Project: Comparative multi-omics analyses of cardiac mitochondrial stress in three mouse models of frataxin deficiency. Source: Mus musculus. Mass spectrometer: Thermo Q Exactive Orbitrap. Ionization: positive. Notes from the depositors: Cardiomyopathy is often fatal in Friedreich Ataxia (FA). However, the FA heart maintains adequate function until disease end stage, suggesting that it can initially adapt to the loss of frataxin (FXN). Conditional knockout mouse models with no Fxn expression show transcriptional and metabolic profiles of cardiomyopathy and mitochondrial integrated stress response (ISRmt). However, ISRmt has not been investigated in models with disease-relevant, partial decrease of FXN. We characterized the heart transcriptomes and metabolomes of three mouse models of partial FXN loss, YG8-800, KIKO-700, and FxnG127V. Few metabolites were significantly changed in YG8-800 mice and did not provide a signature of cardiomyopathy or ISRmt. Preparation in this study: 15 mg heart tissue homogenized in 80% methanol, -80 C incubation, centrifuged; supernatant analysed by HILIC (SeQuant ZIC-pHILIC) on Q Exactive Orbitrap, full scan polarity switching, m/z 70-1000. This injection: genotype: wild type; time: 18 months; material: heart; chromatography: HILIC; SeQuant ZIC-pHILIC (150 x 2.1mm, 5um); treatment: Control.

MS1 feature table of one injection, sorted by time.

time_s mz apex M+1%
440 186.148 7.8e4 -
440 400.182 5.9e4 -
440 125.107 5.3e4 -
440 392.287 4.7e4 -
440 373.181 4.0e4 -
440 200.054 3.6e4 -
440 278.170 3.2e4 -
441 249.147 2.0e5 -
441 155.054 1.8e5 -
441 173.128 1.1e5 -
441 139.050 7.9e4 -
441 72.081 5.2e4 -
441 189.075 5.2e4 -
441 504.154 4.5e4 -
441 115.086 4.0e4 -
441 329.025 3.4e4 -
441 126.091 2.8e4 -
442 176.118 7.7e4 -
442 258.108 4.6e4 -
442 349.028 4.1e4 -
444 255.118 1.1e5 -
444 144.065 6.1e4 -
444 165.113 5.5e4 -
444 248.128 5.2e4 -
445 277.100 8.3e4 -
445 318.077 5.2e4 -
445 126.066 4.7e4 -
445 236.074 4.0e4 -
445 430.156 3.0e4 -
446 258.068 3.0e4 -
447 177.125 8.1e4 -
447 127.086 7.0e4 -
447 198.110 6.7e4 -
449 151.086 3.4e5 9
449 130.050 1.5e5 -
449 206.040 1.4e5 -
449 244.067 3.6e4 -
450 84.044 5.4e4 -
450 266.048 3.5e4 -
450 182.032 2.8e4 -
451 316.080 4.5e4 -
451 249.001 3.5e4 -
451 164.136 2.8e4 -
453 128.953 4.4e5 -
453 146.019 6.8e4 -
453 168.946 4.5e4 -
454 144.927 7.0e4 -
454 120.055 3.8e4 -
455 247.004 1.7e5 13
455 211.996 1.4e5 -
455 245.185 4.3e4 -
455 222.005 4.3e4 -
455 186.995 3.7e4 -
457 150.058 2.3e5 -
457 178.086 6.2e4 -
457 118.122 6.2e4 -
457 316.067 3.5e4 -
457 216.079 3.1e4 -
457 207.124 3.0e4 -
458 150.112 1.2e5 -
458 268.103 9.2e4 -
458 135.091 4.8e4 -
458 232.154 4.3e4 -
459 200.997 3.3e4 -
459 123.079 2.9e4 -
460 391.072 3.2e4 -
460 130.061 3.1e4 -
460 202.143 3.0e4 -
462 176.011 6.2e4 -
462 138.060 5.7e4 -
462 309.069 5.7e4 -
462 207.081 4.1e4 -
463 196.108 3.4e5 12
463 160.037 2.6e5 -
463 138.050 6.2e4 -
463 180.078 5.3e4 -
463 140.059 3.5e4 -
463 222.113 3.2e4 -
463 103.123 2.9e4 -
464 249.061 3.1e5 11
464 146.060 2.3e5 9
464 292.175 1.4e5 -
464 365.127 7.2e4 -
464 165.113 6.5e4 -
464 287.087 6.2e4 -
464 170.060 5.6e4 -
464 132.081 5.4e4 -
464 137.065 3.7e4 -
464 214.064 3.3e4 -
464 403.122 3.0e4 -
464 348.077 2.9e4 -
466 144.081 1.2e5 10
466 113.107 1.0e5 -
466 118.065 8.9e4 -
466 166.097 7.1e4 -
466 326.083 3.4e4 -
466 270.147 3.4e4 -
466 130.065 2.9e4 -
467 159.092 3.0e5 -
467 282.048 2.4e5 10
467 138.091 2.2e5 11
467 302.145 2.1e5 13
467 487.178 1.6e5 22
467 186.124 1.2e5 -
467 509.160 7.2e4 -
467 477.162 6.5e4 -
467 242.007 6.3e4 -
467 192.102 2.8e4 -
468 104.053 2.0e5 -
468 250.050 1.4e5 10
468 151.058 5.5e4 -
468 174.112 4.6e4 -
468 148.133 4.5e4 -
468 158.117 4.5e4 -
469 220.118 4.8e5 10
469 194.022 2.0e5 -
469 232.048 1.1e5 14
469 188.128 9.4e4 -
469 262.068 8.9e4 -
469 367.143 6.0e4 -
469 262.175 4.0e4 -
469 398.099 3.4e4 -
469 343.060 3.0e4 -
471 148.042 1.0e5 -
471 254.030 1.0e5 20
472 202.014 8.3e4 -
472 336.033 4.8e4 -
472 157.133 4.0e4 -
473 224.113 2.5e5 11
473 168.123 2.9e4 -
473 156.138 2.9e4 -
475 174.038 1.6e5 -
475 223.996 1.3e5 -
475 134.117 4.6e4 -
475 160.108 3.7e4 -
476 180.105 9.8e4 -
476 148.060 5.8e4 -
476 272.196 5.7e4 -
476 190.012 4.2e4 -
476 117.102 3.5e4 -
476 132.138 3.3e4 -
477 74.096 4.3e5 5
477 152.057 1.3e5 -
477 173.128 6.8e4 -
477 111.092 4.2e4 -
478 95.060 4.8e5 6
478 168.065 4.2e4 -
478 120.102 3.7e4 -
480 105.042 4.3e5 -
480 129.102 3.8e5 7
480 166.107 1.7e5 -
480 203.102 7.2e4 -
480 117.066 3.4e4 -
481 138.066 9.0e4 -
481 426.099 6.2e4 -
482 201.052 3.1e4 -
483 176.138 1.2e5 -
483 188.054 9.7e4 -
483 198.123 6.3e4 -
483 166.072 6.0e4 -
483 227.086 5.7e4 -
483 174.149 4.8e4 -
483 127.050 3.2e4 -
483 244.111 3.2e4 -
485 160.133 3.9e5 8
485 132.077 6.4e4 -
485 139.086 3.5e4 -
485 235.004 3.3e4 -
486 88.076 3.2e5 4
486 277.014 1.1e5 16
486 217.118 9.9e4 -
486 176.122 9.4e4 -
486 330.059 8.8e4 -
486 177.125 6.1e4 -
486 239.138 5.1e4 -
486 378.132 3.1e4 -
487 148.097 2.3e5 9
487 236.037 1.9e5 13
487 135.003 1.3e5 -
487 195.011 4.7e4 -
488 187.108 3.7e5 8
488 257.074 3.4e5 9
488 144.102 1.9e5 7
488 273.048 7.9e4 -
488 146.980 5.9e4 -
488 201.123 3.0e4 -
490 194.084 9.1e4 -
490 224.128 7.3e4 -
490 183.121 5.5e4 -
490 307.024 4.8e4 -
490 362.085 4.5e4 -
491 359.017 3.6e4 -
491 238.035 3.0e4 -
492 224.113 1.8e5 -
492 213.123 1.2e5 -
492 155.081 1.1e5 -
492 190.107 8.5e4 -
492 262.068 3.7e4 -
492 253.129 3.2e4 -
493 136.062 4.8e5 -
